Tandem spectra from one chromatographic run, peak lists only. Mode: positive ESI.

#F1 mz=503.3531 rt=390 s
mz,intensity
263.1635,70
375.1354,57
433.2696,57
435.9873,74
441.3772,61
466.2843,75
487.7869,119
488.0356,121
488.5216,68
488.5700,82
492.0295,64
501.2981,141
501.6605,78
503.3558,999

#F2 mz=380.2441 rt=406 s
mz,intensity
124.0813,29
133.0784,23
142.9384,34
155.1008,28
173.8276,23
179.1260,23
184.0688,28
217.0551,23
296.1759,25
369.2561,23
370.3469,24
377.7376,27
378.2441,31
380.2454,999

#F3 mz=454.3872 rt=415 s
mz,intensity
107.0719,106
149.1363,143
256.0858,128
308.8206,162
311.2176,137
315.1801,149
362.7267,162
370.1788,109
385.1880,149
395.3251,162
451.3125,143
452.2864,143
452.3431,118
454.3874,999

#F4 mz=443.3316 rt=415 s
mz,intensity
111.0898,119
169.0978,122
223.1378,101
263.0244,119
280.2234,106
336.0760,124
389.0386,129
392.3036,104
395.3053,135
426.1647,101
435.2766,119
437.2179,101
441.2944,114
443.3338,999

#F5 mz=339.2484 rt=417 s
mz,intensity
139.0862,58
190.2358,70
216.1531,68
230.1336,69
293.2038,63
294.2509,70
295.2316,66
297.1875,65
309.9162,86
337.1012,73
337.1615,59
337.1875,59
337.2774,63
339.2512,999

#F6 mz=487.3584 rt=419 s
mz,intensity
134.9928,55
271.1623,43
285.1859,42
330.2454,70
375.3007,43
387.2348,43
396.2832,44
421.1464,44
427.2173,47
483.7904,56
484.0525,62
484.7978,55
485.1660,46
487.3591,999

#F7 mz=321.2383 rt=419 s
mz,intensity
106.0734,173
112.9837,186
144.0925,143
164.0071,186
205.1969,190
207.2003,199
276.0312,160
279.1582,164
297.1772,186
315.1764,164
319.1569,151
319.2199,160
319.2778,156
321.2424,999

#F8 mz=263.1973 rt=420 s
mz,intensity
82.9432,209
91.0781,412
103.0532,285
166.0293,209
179.9207,93
220.8897,232
230.0852,81
241.0941,81
243.1473,105
261.0268,221
261.1243,424
261.1747,290
263.1998,999

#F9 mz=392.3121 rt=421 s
mz,intensity
207.1572,261
210.9095,280
265.1913,255
297.1667,305
322.2525,325
334.1556,274
351.1452,280
352.1592,280
374.3055,732
375.3198,337
383.2696,255
389.2621,280
390.2325,312
392.3150,999

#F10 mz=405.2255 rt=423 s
mz,intensity
125.0233,125
162.9994,127
217.0349,105
245.0755,127
257.9142,109
269.1441,85
325.2692,999
326.2751,231
326.7341,107
327.2865,105
365.1682,89
384.3891,80
385.3145,96
405.2240,89

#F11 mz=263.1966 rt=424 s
mz,intensity
100.0907,425
197.8793,319
208.1354,138
223.0932,382
240.8351,489
261.1203,361
263.1981,999

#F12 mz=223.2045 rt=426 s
mz,intensity
119.0868,346
122.1535,100
135.1129,306
144.0900,240
145.0880,33
149.1337,166
153.1316,320
162.0908,320
163.1441,206
181.1160,253
195.1895,286
205.1958,486
206.1960,273
223.2025,999

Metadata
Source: Homo sapiens
Mass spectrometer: maXis
Preparation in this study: Skin swabs extracted in 50% ethanol, analysed by LC-MS/MS on a Bruker maXis qTOF.
Sample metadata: material: facial skin swab; time: day 1
Data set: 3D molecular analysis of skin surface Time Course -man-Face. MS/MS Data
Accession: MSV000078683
